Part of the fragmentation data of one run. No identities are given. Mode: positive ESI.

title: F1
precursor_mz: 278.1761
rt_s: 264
mz: [84.047, 91.022, 92.025, 103.023, 105.039, 106.043, 115.025, 117.041, 118.045, 128.035, 129.042, 141.044, 153.045, 154.052, 155.061, 156.065, 178.055, 179.063, 180.067, 190.056, 191.065, 192.070, 193.079, 202.058, 203.066, 204.073, 205.081, 206.085, 207.097, 217.083, 218.090, 219.094, 231.100, 233.115, 234.119, 278.176]
ab: [62, 472, 39, 60, 512, 51, 146, 603, 58, 43, 240, 86, 57, 33, 362, 46, 308, 359, 54, 77, 999, 286, 159, 33, 352, 344, 527, 76, 41, 143, 648, 121, 41, 614, 108, 275]

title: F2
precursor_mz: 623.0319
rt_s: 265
mz: [86.027, 171.054, 183.127, 189.066, 269.923, 273.119, 287.935, 289.931, 290.914, 291.924, 311.936, 329.947, 331.943, 333.940, 351.950, 353.946, 373.956, 391.965, 393.963, 395.960, 413.970, 415.967, 455.983, 457.977, 475.988, 477.985, 540.003, 541.007, 558.015, 623.031]
ab: [39, 51, 38, 196, 48, 55, 46, 71, 50, 46, 35, 46, 115, 42, 95, 52, 39, 37, 228, 51, 165, 137, 194, 64, 231, 372, 999, 99, 326, 862]

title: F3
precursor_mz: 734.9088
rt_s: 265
mz: [70.029, 86.027, 86.063, 120.052, 127.059, 129.075, 136.050, 143.056, 155.057, 169.112, 171.053, 171.092, 183.127, 184.053, 189.066, 190.069, 197.110, 199.087, 211.127, 227.085, 229.138, 244.112, 245.110, 263.123, 290.138, 302.157, 318.133, 360.181, 397.199, 488.242, 567.309, 601.331, 652.404, 680.402, 681.401, 718.362]
ab: [54, 92, 146, 118, 39, 49, 36, 32, 45, 50, 63, 33, 45, 40, 999, 83, 32, 34, 37, 76, 77, 34, 31, 108, 43, 42, 52, 36, 38, 54, 44, 61, 42, 83, 41, 41]

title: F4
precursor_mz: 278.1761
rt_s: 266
mz: [84.047, 91.022, 92.025, 103.024, 105.039, 106.043, 115.025, 117.041, 118.044, 128.035, 129.043, 141.044, 153.045, 155.061, 156.065, 178.056, 179.063, 180.067, 190.057, 191.065, 192.070, 193.080, 202.058, 203.066, 204.073, 205.081, 206.085, 207.096, 216.075, 217.083, 218.090, 219.094, 231.099, 233.115, 234.118, 278.176]
ab: [64, 518, 49, 60, 565, 46, 163, 674, 66, 41, 222, 107, 53, 390, 48, 301, 378, 58, 80, 999, 270, 159, 36, 388, 376, 540, 81, 40, 41, 136, 694, 122, 46, 626, 103, 252]

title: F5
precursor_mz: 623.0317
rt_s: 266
mz: [86.027, 125.964, 171.054, 189.066, 269.921, 287.934, 289.930, 290.914, 291.926, 318.134, 329.948, 331.943, 333.939, 351.951, 353.946, 373.957, 393.963, 395.959, 413.970, 415.966, 455.982, 457.978, 475.990, 477.985, 478.982, 540.003, 541.005, 558.015, 623.031]
ab: [45, 40, 50, 249, 46, 42, 81, 46, 45, 43, 49, 106, 37, 76, 55, 42, 225, 43, 136, 128, 207, 57, 202, 375, 42, 999, 95, 332, 856]

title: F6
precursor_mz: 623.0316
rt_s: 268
mz: [86.027, 86.063, 171.054, 189.066, 269.922, 289.929, 318.133, 329.946, 331.943, 351.950, 353.946, 393.963, 413.969, 415.965, 455.982, 457.978, 475.989, 477.984, 478.981, 540.003, 541.005, 558.014, 623.032]
ab: [48, 48, 63, 301, 49, 66, 48, 51, 124, 76, 49, 216, 148, 131, 201, 59, 217, 354, 46, 999, 89, 312, 965]

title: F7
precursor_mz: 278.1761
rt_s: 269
mz: [84.047, 91.022, 103.023, 105.039, 106.043, 115.025, 117.041, 118.044, 128.034, 129.042, 141.044, 153.045, 155.061, 156.065, 165.046, 178.055, 179.063, 180.066, 190.056, 191.065, 192.070, 193.079, 202.059, 203.066, 204.073, 205.081, 206.085, 207.097, 216.076, 217.082, 218.090, 219.094, 231.098, 233.115, 234.118, 278.176]
ab: [75, 516, 61, 559, 42, 175, 670, 68, 52, 243, 99, 48, 382, 48, 31, 315, 364, 51, 77, 999, 277, 175, 32, 383, 373, 524, 88, 35, 38, 152, 686, 133, 37, 617, 123, 242]

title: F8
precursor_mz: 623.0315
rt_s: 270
mz: [189.066, 269.923, 287.934, 289.930, 290.914, 331.943, 351.951, 353.947, 393.962, 395.959, 413.971, 415.966, 455.982, 457.978, 475.989, 477.985, 540.003, 541.007, 558.014, 623.031]
ab: [163, 43, 40, 69, 39, 114, 73, 53, 216, 42, 143, 135, 196, 62, 233, 395, 999, 111, 315, 944]

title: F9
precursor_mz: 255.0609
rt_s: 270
mz: [84.047, 103.023, 110.040, 154.041, 155.040, 181.054, 182.056, 209.051, 210.056, 227.064, 228.067]
ab: [26, 21, 32, 213, 56, 999, 140, 459, 42, 677, 105]

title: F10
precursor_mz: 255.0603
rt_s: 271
mz: [110.042, 120.052, 154.041, 155.041, 181.054, 182.040, 182.057, 209.051, 210.055, 227.063, 228.065, 255.057]
ab: [56, 21, 238, 62, 999, 71, 139, 450, 59, 751, 100, 33]

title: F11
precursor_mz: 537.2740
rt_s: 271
mz: [70.029, 84.012, 84.047, 86.026, 86.063, 110.041, 115.057, 116.041, 120.053, 127.061, 129.074, 136.049, 143.092, 155.055, 166.064, 169.110, 171.053, 181.074, 183.128, 189.067, 197.108, 209.074, 211.124, 217.116, 226.101, 226.138, 240.118, 245.111, 263.123, 264.127, 318.135, 326.156, 371.163, 389.176, 389.213, 535.317]
ab: [417, 115, 289, 101, 196, 169, 112, 198, 468, 97, 363, 296, 148, 114, 105, 341, 290, 121, 114, 129, 251, 99, 123, 140, 97, 266, 138, 101, 999, 200, 138, 93, 126, 124, 110, 359]

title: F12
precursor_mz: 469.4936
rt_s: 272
mz: [70.029, 84.011, 84.047, 86.064, 102.024, 110.041, 115.058, 116.042, 120.052, 127.061, 129.075, 136.050, 155.061, 169.109, 183.126, 195.091, 197.105, 211.126, 217.115, 226.136, 229.137, 231.106, 245.114, 248.136, 249.121, 254.132, 263.123, 264.124, 266.146, 377.185, 389.212, 395.198, 411.730, 435.729, 458.271, 467.251]
ab: [662, 264, 546, 338, 197, 499, 281, 182, 539, 146, 999, 741, 160, 256, 168, 128, 169, 130, 275, 596, 147, 371, 198, 168, 186, 203, 861, 144, 300, 138, 215, 115, 139, 164, 128, 130]

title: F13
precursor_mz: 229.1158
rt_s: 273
mz: [81.010, 86.063, 91.022, 95.030, 98.944, 105.039, 107.030, 115.024, 120.053, 123.063, 130.039, 130.974, 131.044, 132.053, 134.996, 135.030, 136.036, 137.044, 138.049, 158.066, 159.067, 169.066, 170.074, 171.073, 181.055, 181.076, 185.087, 186.092, 187.064, 199.065, 213.083, 214.091, 215.095, 229.115]
ab: [49, 27, 63, 43, 27, 25, 29, 23, 47, 27, 70, 29, 37, 91, 28, 36, 126, 81, 27, 24, 282, 40, 23, 46, 22, 43, 125, 69, 35, 37, 308, 999, 107, 419]

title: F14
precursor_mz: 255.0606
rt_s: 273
mz: [70.029, 84.046, 85.031, 91.021, 93.039, 103.024, 110.042, 120.052, 129.045, 129.076, 154.040, 155.047, 156.055, 167.053, 168.059, 170.076, 181.054, 182.057, 209.051, 212.087, 227.063, 228.065, 255.058]
ab: [23, 37, 20, 21, 27, 46, 50, 46, 27, 22, 260, 24, 26, 21, 22, 55, 999, 112, 428, 20, 628, 99, 38]

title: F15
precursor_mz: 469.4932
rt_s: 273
mz: [70.030, 84.047, 86.064, 102.024, 110.042, 115.057, 116.042, 120.052, 127.056, 129.075, 136.049, 166.062, 169.110, 181.113, 183.127, 195.090, 197.109, 217.115, 226.137, 229.140, 231.106, 232.106, 245.114, 248.135, 249.118, 254.133, 263.123, 264.122, 266.148, 304.165, 320.146, 373.217, 389.209, 395.191, 417.204, 467.257]
ab: [686, 661, 279, 408, 797, 484, 190, 573, 204, 999, 850, 188, 390, 200, 167, 224, 193, 427, 806, 154, 471, 168, 164, 224, 186, 274, 739, 157, 196, 179, 162, 152, 201, 157, 225, 159]

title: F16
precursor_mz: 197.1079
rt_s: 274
mz: [70.028, 70.921, 72.045, 91.023, 95.054, 98.029, 98.944, 99.032, 100.045, 111.998, 113.044, 116.956, 121.046, 124.083, 125.045, 131.024, 132.931, 137.047, 141.113, 153.043, 154.049, 155.054, 169.111, 197.111]
ab: [524, 66, 212, 88, 52, 542, 201, 65, 122, 195, 51, 58, 54, 660, 66, 53, 106, 89, 68, 109, 999, 91, 230, 274]

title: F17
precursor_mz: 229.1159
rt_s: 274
mz: [81.011, 91.021, 95.029, 109.044, 115.026, 120.051, 124.990, 125.043, 130.038, 130.974, 131.047, 132.053, 136.036, 137.045, 138.054, 143.046, 144.057, 158.064, 159.067, 169.068, 171.068, 173.084, 181.076, 183.069, 185.085, 186.091, 187.065, 199.068, 213.084, 214.091, 215.094, 229.116]
ab: [71, 77, 31, 25, 34, 31, 24, 31, 60, 39, 28, 51, 101, 89, 24, 27, 23, 30, 266, 28, 68, 39, 48, 27, 133, 60, 21, 28, 283, 999, 90, 386]

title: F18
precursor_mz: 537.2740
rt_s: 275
mz: [70.029, 84.011, 84.047, 86.063, 102.024, 110.042, 115.059, 116.041, 120.052, 127.060, 129.075, 136.050, 143.092, 155.058, 166.063, 169.111, 171.055, 181.076, 183.129, 189.065, 197.109, 209.070, 211.125, 217.113, 226.137, 240.118, 245.110, 261.105, 263.123, 264.127, 326.160, 342.176, 371.193, 389.179, 389.207, 535.322]
ab: [588, 113, 290, 170, 118, 167, 129, 163, 547, 114, 565, 367, 152, 204, 150, 529, 253, 105, 143, 146, 292, 124, 122, 281, 373, 129, 280, 121, 999, 217, 164, 170, 120, 175, 108, 555]

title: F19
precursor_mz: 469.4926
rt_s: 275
mz: [70.030, 84.011, 84.047, 86.064, 102.023, 110.041, 115.057, 120.052, 121.072, 127.058, 129.075, 136.049, 155.063, 159.053, 166.062, 169.110, 181.075, 183.126, 197.107, 217.115, 226.139, 231.108, 235.106, 245.113, 254.134, 261.107, 263.123, 264.128, 266.146, 274.143, 326.162, 327.661, 371.198, 389.209, 403.216, 467.256]
ab: [973, 186, 634, 173, 323, 495, 238, 767, 149, 235, 876, 570, 285, 153, 305, 602, 174, 176, 219, 318, 399, 375, 138, 188, 258, 193, 999, 269, 205, 151, 146, 141, 199, 309, 184, 243]

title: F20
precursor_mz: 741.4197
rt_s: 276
mz: [70.029, 86.063, 110.043, 115.057, 120.052, 127.059, 129.075, 136.050, 155.056, 169.110, 171.054, 183.127, 189.066, 211.124, 226.101, 226.137, 227.100, 228.103, 229.137, 231.153, 244.111, 255.098, 256.100, 263.124, 283.094, 284.098, 360.182, 380.151, 381.155, 382.158, 441.299, 465.245, 466.246, 493.240, 494.243, 606.329]
ab: [49, 80, 24, 28, 50, 35, 44, 27, 43, 24, 53, 60, 41, 56, 26, 24, 140, 25, 24, 56, 23, 485, 77, 72, 999, 196, 56, 813, 214, 31, 28, 108, 30, 212, 73, 32]

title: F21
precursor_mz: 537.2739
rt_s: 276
mz: [70.029, 84.046, 86.026, 86.063, 110.042, 115.056, 116.042, 120.052, 127.058, 129.074, 136.050, 143.056, 143.091, 155.058, 169.111, 171.052, 171.090, 181.074, 188.083, 189.066, 195.094, 197.109, 215.103, 217.114, 226.137, 227.082, 240.117, 244.109, 245.110, 258.131, 263.124, 264.127, 326.159, 389.173, 511.255, 535.318]
ab: [419, 126, 96, 236, 105, 123, 115, 426, 109, 508, 294, 112, 151, 184, 417, 98, 119, 96, 100, 138, 157, 186, 110, 223, 364, 150, 96, 99, 182, 108, 999, 214, 183, 117, 101, 564]

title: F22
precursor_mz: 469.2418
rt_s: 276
mz: [70.029, 84.010, 84.047, 86.027, 86.065, 102.023, 110.040, 115.057, 120.052, 129.074, 136.050, 137.055, 155.063, 159.053, 166.063, 169.110, 171.056, 175.095, 195.091, 197.108, 209.076, 217.115, 226.138, 231.108, 245.111, 249.119, 254.132, 261.108, 263.124, 264.124, 266.145, 326.159, 377.188, 389.209, 467.159, 467.249]
ab: [800, 229, 497, 175, 156, 199, 377, 321, 480, 999, 632, 122, 159, 347, 128, 289, 278, 122, 203, 145, 122, 277, 444, 386, 194, 151, 210, 122, 804, 138, 466, 202, 170, 175, 196, 158]

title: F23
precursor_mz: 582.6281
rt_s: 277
mz: [70.029, 84.048, 86.025, 86.064, 110.041, 115.058, 120.053, 127.059, 129.075, 136.050, 143.055, 143.091, 155.057, 166.063, 167.059, 169.111, 171.054, 183.125, 189.067, 197.109, 209.075, 217.116, 226.105, 226.137, 244.113, 263.124, 264.129, 266.147, 307.099, 326.158, 377.183, 395.197, 558.011, 579.349, 580.295, 580.355]
ab: [396, 120, 122, 271, 289, 102, 470, 122, 367, 136, 95, 102, 124, 144, 104, 318, 140, 103, 122, 206, 91, 107, 83, 292, 115, 999, 138, 99, 129, 114, 93, 136, 119, 301, 80, 134]

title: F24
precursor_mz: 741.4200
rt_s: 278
mz: [70.029, 86.027, 86.063, 120.053, 127.059, 129.075, 155.057, 171.055, 183.127, 185.071, 189.067, 211.125, 217.116, 226.104, 226.138, 227.099, 228.106, 229.138, 231.154, 255.097, 256.100, 263.123, 283.094, 284.097, 285.100, 360.181, 380.152, 381.154, 382.157, 441.300, 465.245, 466.245, 493.242, 494.244, 606.328, 607.324]
ab: [52, 22, 52, 52, 40, 49, 43, 44, 85, 20, 38, 61, 20, 23, 27, 130, 24, 26, 58, 562, 89, 58, 999, 217, 32, 34, 819, 220, 36, 25, 88, 20, 197, 83, 35, 22]

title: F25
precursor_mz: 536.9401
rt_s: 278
mz: [70.029, 84.048, 86.027, 86.063, 102.024, 110.042, 115.058, 116.043, 120.052, 127.061, 129.074, 136.049, 143.092, 155.056, 166.063, 169.110, 171.053, 181.077, 183.128, 197.108, 209.072, 217.115, 226.138, 227.085, 229.078, 229.135, 240.118, 245.112, 258.130, 261.104, 263.124, 264.127, 326.160, 389.180, 534.307, 535.321]
ab: [340, 213, 81, 148, 84, 197, 194, 113, 366, 76, 489, 231, 70, 197, 120, 446, 228, 68, 72, 233, 81, 167, 275, 108, 78, 100, 143, 172, 73, 84, 999, 141, 164, 127, 75, 392]

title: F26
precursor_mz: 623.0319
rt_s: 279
mz: [125.964, 269.922, 274.918, 287.935, 289.930, 290.914, 291.926, 311.935, 329.948, 331.943, 333.938, 349.956, 351.950, 352.936, 353.946, 373.956, 393.963, 395.959, 413.970, 415.965, 455.982, 457.978, 475.989, 477.985, 478.983, 540.003, 541.005, 558.014, 623.031]
ab: [42, 45, 35, 48, 83, 54, 38, 37, 48, 145, 42, 35, 99, 39, 51, 48, 247, 46, 163, 140, 205, 59, 232, 396, 38, 999, 94, 325, 842]

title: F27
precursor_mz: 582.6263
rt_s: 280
mz: [70.029, 84.047, 86.027, 86.064, 110.042, 115.056, 116.042, 120.052, 127.059, 129.074, 136.049, 143.056, 143.091, 155.057, 166.064, 169.110, 171.054, 183.127, 197.108, 199.087, 217.115, 226.099, 226.136, 227.087, 228.084, 229.136, 261.113, 263.124, 264.128, 266.147, 371.682, 389.206, 395.194, 526.241, 579.347, 580.351]
ab: [373, 137, 88, 297, 313, 93, 110, 390, 109, 302, 242, 135, 116, 224, 122, 371, 180, 156, 240, 91, 144, 101, 429, 130, 89, 86, 93, 999, 202, 162, 103, 87, 101, 105, 326, 225]

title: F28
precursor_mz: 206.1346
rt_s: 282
mz: [77.004, 79.020, 92.988, 103.024, 105.040, 106.043, 115.024, 118.037, 119.056, 130.043, 132.052, 143.046, 144.053, 146.038, 147.041, 188.050]
ab: [57, 105, 35, 173, 999, 48, 34, 43, 28, 26, 26, 62, 21, 24, 24, 38]

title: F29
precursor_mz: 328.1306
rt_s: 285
mz: [120.052, 152.046, 167.038, 170.094, 180.044, 185.050, 195.036, 208.082, 209.086, 213.048, 215.088, 216.093, 217.082, 227.090, 228.096, 229.086, 232.092, 236.094, 238.094, 239.098, 245.102, 246.105, 247.101, 250.094, 257.102, 258.107, 259.100, 266.109, 268.106, 269.113, 275.115, 277.114, 280.106, 289.114, 298.118, 299.119]
ab: [74, 88, 100, 40, 111, 186, 108, 122, 71, 176, 58, 40, 71, 108, 73, 66, 40, 47, 612, 103, 191, 49, 78, 40, 259, 55, 344, 45, 917, 93, 175, 148, 91, 172, 999, 47]

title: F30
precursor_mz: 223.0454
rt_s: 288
mz: [73.012, 91.025, 118.970, 132.986, 136.979, 151.000, 154.996, 169.012, 170.990, 178.944, 180.958, 189.001, 190.980, 191.981, 192.979, 194.974, 196.955, 207.013, 208.013, 208.992, 209.993, 210.991, 214.966]
ab: [46, 31, 32, 45, 20, 71, 30, 109, 23, 25, 22, 42, 665, 76, 63, 34, 81, 658, 79, 999, 125, 88, 41]

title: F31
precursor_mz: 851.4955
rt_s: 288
mz: [70.029, 86.064, 120.053, 127.059, 129.074, 155.057, 169.111, 170.112, 183.128, 189.065, 197.107, 211.125, 229.140, 231.152, 263.123, 324.214, 338.124, 341.171, 360.178, 409.199, 410.205, 437.196, 438.199, 441.301, 442.301, 461.263, 510.804, 522.290, 550.284, 551.288, 607.310, 615.871, 616.372, 616.840, 631.334, 848.399]
ab: [207, 202, 84, 114, 102, 138, 556, 89, 234, 109, 116, 288, 86, 673, 108, 205, 414, 92, 147, 419, 107, 999, 214, 450, 83, 100, 85, 83, 314, 117, 187, 92, 92, 82, 80, 89]

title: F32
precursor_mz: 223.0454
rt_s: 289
mz: [73.012, 91.025, 96.048, 118.970, 130.974, 132.987, 136.983, 150.999, 152.980, 164.963, 169.012, 170.995, 178.941, 180.959, 189.000, 190.980, 191.980, 192.979, 194.975, 196.954, 207.013, 208.014, 208.992, 209.994, 210.992, 214.965]
ab: [50, 31, 20, 22, 22, 28, 25, 104, 31, 39, 141, 24, 22, 24, 36, 694, 106, 95, 25, 80, 642, 74, 999, 120, 92, 36]

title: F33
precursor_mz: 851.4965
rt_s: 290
mz: [70.030, 86.063, 115.056, 120.052, 129.075, 136.050, 155.055, 169.110, 170.112, 171.053, 183.127, 189.067, 197.111, 211.125, 226.102, 229.136, 231.153, 244.111, 263.122, 324.215, 338.125, 341.170, 360.180, 409.202, 410.210, 437.196, 438.197, 441.298, 461.262, 550.287, 551.288, 607.309, 683.398, 730.954, 847.901, 848.394]
ab: [151, 245, 70, 91, 95, 102, 165, 558, 88, 83, 278, 80, 104, 319, 90, 85, 453, 70, 143, 165, 342, 96, 218, 551, 87, 999, 137, 425, 81, 314, 145, 204, 73, 70, 80, 101]

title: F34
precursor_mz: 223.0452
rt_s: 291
mz: [73.011, 91.024, 130.974, 132.990, 151.000, 152.000, 152.979, 154.042, 162.947, 169.011, 176.961, 178.944, 180.956, 189.001, 190.980, 191.981, 192.978, 194.975, 196.955, 198.972, 207.013, 208.013, 208.993, 209.994, 210.990, 214.967]
ab: [60, 40, 21, 40, 73, 22, 38, 31, 20, 91, 20, 28, 22, 39, 484, 103, 45, 48, 40, 32, 470, 67, 999, 122, 76, 51]

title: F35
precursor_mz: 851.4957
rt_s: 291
mz: [70.029, 86.063, 115.057, 120.053, 155.058, 169.111, 183.128, 197.109, 199.088, 211.126, 212.127, 231.154, 232.157, 244.116, 310.199, 324.214, 338.124, 339.129, 341.172, 360.183, 409.202, 410.202, 437.198, 438.198, 441.301, 442.305, 517.813, 550.287, 551.289, 607.311, 630.843, 631.344, 679.371, 683.400, 711.397, 847.911]
ab: [196, 478, 112, 105, 165, 739, 321, 178, 108, 248, 103, 800, 126, 105, 164, 226, 502, 148, 161, 142, 752, 155, 999, 241, 555, 118, 105, 475, 148, 230, 113, 119, 126, 117, 116, 130]

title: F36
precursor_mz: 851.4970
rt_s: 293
mz: [70.029, 86.064, 120.053, 129.075, 155.057, 169.110, 170.112, 183.127, 189.065, 197.109, 199.088, 211.124, 231.152, 244.114, 263.122, 286.123, 324.215, 338.123, 339.127, 341.169, 360.185, 409.204, 410.202, 437.197, 438.198, 441.299, 442.308, 532.203, 550.285, 551.286, 607.309, 616.378, 630.840, 711.398, 848.409, 849.424]
ab: [183, 210, 154, 125, 171, 697, 108, 337, 243, 163, 110, 516, 726, 157, 102, 107, 267, 426, 110, 167, 184, 564, 163, 999, 243, 584, 148, 158, 413, 145, 302, 120, 124, 167, 120, 95]

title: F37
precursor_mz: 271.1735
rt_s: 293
mz: [70.031, 83.017, 88.044, 91.022, 93.039, 98.950, 102.063, 110.041, 119.058, 130.974, 131.059, 148.986, 166.998, 168.057, 172.060, 176.987, 181.052, 185.051, 195.071, 196.055, 211.122, 223.069, 228.119, 230.229, 241.083, 256.248, 271.173]
ab: [143, 94, 183, 126, 128, 125, 105, 213, 108, 700, 128, 504, 265, 176, 145, 200, 190, 198, 421, 466, 221, 231, 96, 230, 364, 240, 999]

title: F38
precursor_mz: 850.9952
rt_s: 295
mz: [70.029, 86.062, 115.058, 120.053, 127.059, 129.074, 169.111, 183.128, 189.067, 197.111, 211.125, 226.102, 231.154, 232.157, 324.215, 338.123, 341.173, 360.183, 409.199, 410.204, 419.116, 437.196, 438.197, 441.301, 442.302, 522.290, 532.204, 550.284, 551.292, 607.307, 616.842, 679.365, 679.873, 711.396, 848.411, 849.406]
ab: [168, 167, 94, 119, 94, 164, 587, 298, 83, 145, 403, 91, 456, 113, 130, 421, 115, 169, 546, 80, 139, 999, 211, 381, 130, 101, 97, 324, 124, 185, 128, 78, 78, 92, 116, 89]

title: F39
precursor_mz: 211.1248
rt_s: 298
mz: [70.031, 72.009, 86.027, 86.062, 98.029, 98.945, 109.047, 110.031, 114.062, 120.052, 124.963, 127.058, 137.041, 138.101, 142.975, 144.993, 153.042, 154.049, 155.131, 160.989, 163.007, 166.101, 167.040, 169.052, 179.001, 181.012, 183.128, 185.052, 193.056, 194.095, 209.110, 211.125]
ab: [628, 73, 72, 338, 721, 55, 79, 132, 220, 65, 813, 83, 63, 617, 749, 141, 119, 908, 169, 640, 65, 73, 121, 97, 298, 86, 238, 82, 63, 59, 97, 999]

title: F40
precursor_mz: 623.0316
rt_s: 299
mz: [125.964, 269.922, 287.934, 289.929, 290.915, 291.926, 329.946, 331.942, 351.950, 353.947, 373.956, 393.962, 395.957, 413.969, 415.966, 455.981, 457.977, 475.988, 477.984, 540.003, 541.006, 558.014, 623.031]
ab: [38, 44, 40, 65, 43, 38, 37, 120, 94, 53, 38, 219, 39, 145, 117, 202, 62, 221, 357, 999, 102, 319, 834]

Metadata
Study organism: Skin microbe isolates
Instrument: impact HD
Preparation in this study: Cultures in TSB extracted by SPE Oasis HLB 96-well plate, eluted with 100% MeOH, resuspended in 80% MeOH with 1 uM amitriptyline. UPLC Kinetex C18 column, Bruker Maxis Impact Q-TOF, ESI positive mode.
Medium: TSB
Setting: human skin isolate
Extract: SPE HLB, 100% MeOH elution
Material: culture extract of skin isolate
Dataset: Human Skin Microbiome Isolates
Tags: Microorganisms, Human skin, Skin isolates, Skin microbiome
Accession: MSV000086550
